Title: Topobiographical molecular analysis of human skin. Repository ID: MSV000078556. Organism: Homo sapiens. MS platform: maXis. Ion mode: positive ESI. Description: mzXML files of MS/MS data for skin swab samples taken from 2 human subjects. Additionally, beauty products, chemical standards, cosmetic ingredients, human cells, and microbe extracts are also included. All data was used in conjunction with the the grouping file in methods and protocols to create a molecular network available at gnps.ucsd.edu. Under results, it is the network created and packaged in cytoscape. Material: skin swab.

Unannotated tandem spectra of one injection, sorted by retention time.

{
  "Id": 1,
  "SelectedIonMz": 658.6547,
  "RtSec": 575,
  "masses": [656.4935, 656.1492, 655.9913, 655.9099, 641.5746, 469.3595, 460.3627, 459.3648, 450.4326, 414.8239, 406.3030, 385.8583, 366.1315, 338.1056, 331.8537, 328.2631, 319.2761, 312.2957, 310.2801, 309.2773, 309.2204, 299.2396, 298.7445, 292.2166, 270.2576, 265.1641, 244.1615, 233.1797, 182.8477, 159.1169, 133.0881, 119.0858, 118.0941, 115.0736, 109.0999, 107.0844],
  "heights": [8, 5, 6, 5, 9, 5, 7, 24, 5, 5, 6, 6, 10, 5, 5, 5, 6, 8, 27, 100, 5, 5, 5, 5, 5, 4, 5, 5, 5, 4, 5, 4, 5, 5, 6, 5]
}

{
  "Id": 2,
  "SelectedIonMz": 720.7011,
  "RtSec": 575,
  "masses": [718.8132, 718.5399, 718.4655, 717.5401, 717.4467, 716.4106, 703.6162, 602.5349, 597.3190, 554.8665, 478.4492, 441.1382, 382.1088, 381.3720, 381.1083, 379.9095, 379.7313, 365.1328, 307.2690, 285.2670, 284.2640, 283.2627, 280.2550, 243.9409, 177.1155, 177.0907],
  "heights": [10, 6, 5, 11, 13, 6, 8, 9, 8, 9, 11, 10, 17, 10, 8, 8, 8, 8, 8, 8, 31, 100, 10, 8, 13, 8]
}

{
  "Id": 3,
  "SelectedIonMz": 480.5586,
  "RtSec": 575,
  "masses": [478.4550, 477.2108, 435.3788, 395.2476, 381.3917, 340.3507, 337.1000, 284.3040, 269.8649, 267.1555, 261.1275, 259.9115, 257.2638, 256.2589, 243.9341, 242.2485, 239.1505, 235.9581, 223.0610, 178.0961, 141.1130, 114.0903, 112.0859, 102.0908, 95.0834],
  "heights": [22, 35, 78, 22, 28, 28, 47, 31, 46, 31, 35, 28, 40, 22, 29, 29, 44, 31, 38, 32, 100, 34, 34, 40, 32]
}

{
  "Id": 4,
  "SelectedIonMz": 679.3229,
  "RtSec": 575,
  "masses": [677.6102, 676.6091, 366.1388, 365.1369, 338.1099, 337.1053, 309.2815, 284.2627, 283.2626, 269.2519],
  "heights": [11, 11, 37, 100, 15, 47, 4, 4, 20, 9]
}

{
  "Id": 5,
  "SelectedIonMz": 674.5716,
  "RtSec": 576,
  "masses": [672.5060, 671.9099, 671.5101, 593.5060, 423.1880, 366.1453, 365.1352, 358.1933, 351.1089, 344.3239, 337.3157, 337.1925, 337.1045, 330.7284, 327.7520, 317.1624, 315.1931, 311.2920, 310.2825, 309.2789, 298.2776, 297.2743, 284.2667, 283.2633, 270.2457, 269.2480, 248.0764, 241.2143, 239.1421, 221.2237, 211.0085, 195.1358, 151.1507, 133.0836, 123.1140, 115.1142],
  "heights": [14, 8, 9, 6, 7, 7, 100, 6, 6, 6, 7, 7, 51, 7, 7, 6, 6, 6, 12, 39, 6, 6, 19, 63, 6, 16, 9, 7, 6, 8, 7, 6, 7, 7, 7, 8]
}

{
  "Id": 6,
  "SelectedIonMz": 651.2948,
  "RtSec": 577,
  "masses": [648.6029, 339.1449, 339.1120, 338.1047, 337.1530, 337.1054, 328.8543],
  "heights": [6, 5, 12, 31, 7, 100, 4]
}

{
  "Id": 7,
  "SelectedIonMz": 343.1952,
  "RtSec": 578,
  "masses": [340.0975, 326.2273, 310.2107, 293.2167, 247.1751, 240.2317, 215.1704, 193.1575, 192.9438, 188.9691, 174.0068, 165.0808, 164.0797, 163.0752, 123.9404, 107.9648, 105.0337],
  "heights": [5, 6, 6, 5, 5, 5, 5, 5, 6, 5, 5, 5, 21, 100, 6, 5, 66]
}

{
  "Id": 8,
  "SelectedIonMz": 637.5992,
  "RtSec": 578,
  "masses": [635.5082, 635.4571, 634.5860, 629.9420, 617.5771, 617.4536, 613.7585, 554.9133, 554.2812, 553.2705, 435.3525, 423.8997, 396.8995, 337.1004, 309.2834, 306.7116, 285.2561, 284.2717, 283.2720, 282.9611, 255.2297, 252.8782, 242.9327, 231.0904, 229.1389, 227.0669, 226.9560, 215.1558, 167.1026, 131.0727, 95.0833],
  "heights": [42, 42, 42, 94, 65, 65, 68, 71, 71, 77, 61, 61, 74, 55, 84, 71, 52, 65, 55, 84, 71, 71, 77, 71, 71, 65, 100, 77, 74, 81, 77]
}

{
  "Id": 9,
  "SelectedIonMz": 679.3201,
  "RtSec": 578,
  "masses": [676.6165, 366.1392, 365.1358, 338.1084, 337.1049, 283.2619],
  "heights": [4, 26, 100, 8, 47, 19]
}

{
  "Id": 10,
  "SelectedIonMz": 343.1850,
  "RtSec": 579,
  "masses": [341.2544, 340.3872, 327.0826, 309.2060, 301.0757, 295.0274, 291.1605, 275.9049, 257.1743, 239.1451, 223.1233, 216.9210, 207.0242, 165.0811, 164.0808, 163.1018, 163.0757, 162.9393, 141.1076, 123.9364, 106.0377, 105.0342, 96.9478],
  "heights": [5, 5, 6, 5, 5, 7, 5, 5, 5, 7, 5, 5, 6, 4, 11, 6, 100, 5, 5, 6, 6, 34, 6]
}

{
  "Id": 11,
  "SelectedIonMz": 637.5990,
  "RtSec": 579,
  "masses": [635.5330, 635.4182, 634.9875, 634.6053, 618.5707, 617.5574, 482.8694, 467.0793, 466.8602, 423.3105, 420.8717, 389.1775, 365.1551, 365.1165, 353.2990, 337.0974, 322.8210, 289.2468, 286.2752, 285.2721, 284.2635, 283.2603, 281.2527, 255.2249, 144.9239, 90.9719],
  "heights": [100, 36, 34, 28, 33, 36, 31, 31, 31, 34, 31, 39, 36, 31, 34, 34, 33, 36, 31, 21, 44, 77, 51, 28, 31, 34]
}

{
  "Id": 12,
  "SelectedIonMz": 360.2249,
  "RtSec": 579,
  "masses": [164.0788, 163.0752, 123.9404, 105.0330],
  "heights": [15, 100, 4, 26]
}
